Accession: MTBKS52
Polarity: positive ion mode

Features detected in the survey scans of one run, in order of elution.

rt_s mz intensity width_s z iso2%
958 114.018 1.0e1 6 - -
959 536.520 4.9e1 23 - -
959 496.487 2.9e1 6 - -
959 498.510 2.8e1 5 - -
959 145.961 2.4e1 7 - -
959 687.651 2.1e1 5 - -
959 142.990 2.0e1 3 - -
959 570.596 2.0e1 14 - -
959 518.478 1.8e1 5 - -
959 569.417 1.7e1 4 - -
959 491.452 1.1e1 5 - -
959 456.456 9.7e0 5 - -
959 702.684 3.0e1 9 - -
959 385.288 2.9e1 6 - -
959 663.660 2.3e1 8 - -
959 654.593 1.7e1 5 - -
959 602.415 1.6e1 3 - -
959 478.449 1.1e1 5 - -
960 146.987 3.2e1 2 - -
960 583.599 3.0e1 13 - -
960 674.674 2.9e1 8 - -
960 549.521 2.6e1 6 - -
960 532.482 2.4e1 2 - -
960 652.658 2.4e1 3 - -
960 657.605 2.3e1 8 - -
960 654.611 2.1e1 6 - -
960 710.666 1.9e1 7 - -
960 480.446 1.7e1 3 - -
960 564.557 5.1e1 3 - -
960 565.553 4.6e1 11 - -
960 579.566 3.7e1 11 - -
960 658.615 3.5e1 4 - -
960 609.618 3.1e1 8 - -
960 384.348 2.5e1 8 - -
960 615.580 2.1e1 5 - -
960 533.484 1.8e1 8 - -
960 494.475 1.8e1 4 - -
960 478.435 1.8e1 5 - -
960 513.528 1.7e1 3 - -
960 341.261 1.5e1 7 - -
960 484.384 1.3e1 4 - -
960 181.128 1.2e1 3 - -
960 250.187 9.1e0 5 - -
961 572.509 2.8e1 3 - -
961 544.501 1.7e1 5 - -
961 744.734 1.5e1 7 - -
961 607.586 3.9e1 3 - -
961 146.983 3.0e1 4 - -
961 629.592 2.7e1 4 - -
961 508.494 2.5e1 7 - -
961 598.624 2.2e1 7 - -
961 613.557 2.1e1 6 - -
961 616.427 1.6e1 4 - -
961 719.677 1.6e1 5 - -
961 149.026 1.4e1 7 - -
961 486.504 1.0e1 6 - -
962 690.691 3.5e1 10 - -
962 680.689 3.2e1 7 - -
962 525.528 2.2e1 8 - -
962 511.500 2.1e1 7 - -
962 671.637 1.8e1 5 - -
962 685.646 1.7e1 8 - -
962 470.467 1.4e1 7 - -
963 367.288 5.0e1 4 - -
963 562.535 4.9e1 13 - -
963 512.511 3.3e1 4 - -
963 714.654 2.1e1 5 - -
963 643.597 2.0e1 4 - -
963 505.439 1.9e1 5 - -
963 406.337 4.5e1 6 - -
963 605.578 4.1e1 7 - -
963 588.549 4.1e1 36 - -
963 628.569 4.1e1 7 - -
963 624.646 3.8e1 3 - -
963 638.659 3.2e1 4 - -
963 223.992 2.6e1 9 - -
963 561.520 2.5e1 9 - -
963 443.340 1.9e1 6 - -
964 662.658 4.2e1 12 - -
964 672.645 3.9e1 14 - -
964 401.294 2.9e1 10 - -
964 649.646 2.7e1 4 - -
964 696.654 1.8e1 5 - -
964 514.537 1.7e1 5 - -
964 105.957 1.5e1 6 - -
964 636.638 4.9e1 7 - -
964 688.664 3.6e1 9 - -
964 628.589 3.0e1 6 - -
964 555.569 2.7e1 9 - -
964 186.983 2.5e1 4 - -
964 675.664 2.1e1 9 - -
964 730.725 2.0e1 6 - -
964 601.553 1.9e1 5 - -
964 327.252 1.4e1 6 - -
965 632.613 5.1e1 7 - -
965 610.630 3.5e1 3 - -
965 563.533 3.1e1 10 - -
965 571.474 2.1e1 5 - -
965 720.749 1.7e1 4 - -
965 577.545 3.3e1 6 - -
965 141.986 3.1e1 9 - -
965 688.685 2.4e1 5 - -
965 547.508 1.9e1 4 - -
965 715.201 1.8e1 6 - -
965 669.624 1.7e1 5 - -
965 528.433 1.4e1 6 - -
965 481.324 8.1e0 3 - -
966 616.583 4.5e1 4 - -
966 668.609 3.0e1 6 - -
966 710.679 1.6e1 4 - -
966 648.638 5.0e1 9 - -
966 617.577 2.9e1 8 - -
966 537.525 2.8e1 8 - -
966 357.264 2.6e1 10 - -
966 429.321 2.4e1 5 - -
966 313.242 2.4e1 7 - -
966 659.635 2.3e1 8 - -
966 587.532 2.2e1 7 - -
966 482.449 2.1e1 2 - -
966 541.549 1.8e1 7 - -
966 717.687 1.6e1 4 - -
967 614.554 3.6e1 5 - -
967 586.533 2.7e1 5 - -
967 284.919 1.8e1 3 - -
967 371.283 1.7e1 7 - -
967 507.472 1.3e1 7 - -
967 664.668 4.7e1 9 1 -
967 644.618 4.6e1 5 - -
967 593.577 4.3e1 5 - -
967 652.672 3.7e1 8 - -
967 617.425 2.2e1 8 - -
967 407.333 2.1e1 5 - -
967 445.328 1.9e1 4 - -
967 245.885 1.4e1 8 - -
968 548.518 5.0e1 16 - -
968 591.558 3.6e1 9 - -
968 569.583 3.1e1 8 - -
968 704.687 3.0e1 7 - -
968 526.541 2.9e1 7 - -
968 498.506 2.8e1 6 - -
968 103.961 2.5e1 3 - -
968 496.495 2.5e1 7 - -
968 521.474 2.2e1 7 - -
968 112.093 2.1e1 11 - -
968 583.611 1.9e1 4 - -
968 399.325 1.9e1 6 - -
968 557.591 1.4e1 5 - -
968 509.506 1.3e1 3 - -
968 147.936 1.1e1 5 - -
968 146.987 4.6e1 7 - -
968 664.677 4.2e1 11 1 -
968 609.620 3.2e1 9 - -
968 573.503 2.7e1 3 - -
968 141.962 2.2e1 6 - -
968 518.467 1.9e1 6 - -
968 585.492 1.4e1 5 - -
969 510.510 3.3e1 8 - -
969 600.436 2.6e1 3 - -
969 385.294 2.5e1 5 - -
969 575.529 2.5e1 4 - -
969 611.635 2.3e1 7 - -
969 544.493 1.5e1 7 - -
969 726.711 1.1e1 3 - -
969 567.564 4.2e1 16 - -
969 522.504 3.6e1 9 - -
969 512.521 3.0e1 18 - -
969 549.513 2.9e1 13 - -
969 599.420 2.3e1 7 - -
969 641.586 2.2e1 5 - -
969 486.496 1.3e1 4 - -
970 674.660 4.1e1 12 - -
970 243.887 3.4e1 4 - -
970 357.260 3.1e1 6 - -
970 694.714 2.2e1 3 - -
970 112.090 2.0e1 21 - -
970 487.386 1.6e1 6 - -
970 380.344 1.5e1 9 - -
970 124.089 1.1e1 7 - -
970 662.660 4.5e1 12 1 -
970 605.578 3.9e1 6 - -
970 658.627 3.9e1 13 - -
970 534.499 3.8e1 9 - -
970 635.615 3.5e1 4 - -
970 676.677 3.5e1 3 - -
970 628.578 3.3e1 3 - -
970 609.610 3.0e1 4 - -
970 556.566 2.6e1 5 - -
970 559.508 2.4e1 5 - -
970 712.665 1.9e1 5 - -
970 763.529 1.5e1 5 - -
971 650.657 5.1e1 15 - -
971 143.963 4.3e1 4 - -
971 630.597 4.1e1 11 - -
971 607.600 4.1e1 5 - -
971 643.585 3.0e1 4 - -
971 102.096 1.5e1 4 - -
971 319.302 3.7e1 4 - -
971 647.633 3.1e1 3 - -
971 703.685 1.9e1 4 - -
971 545.494 1.5e1 6 - -
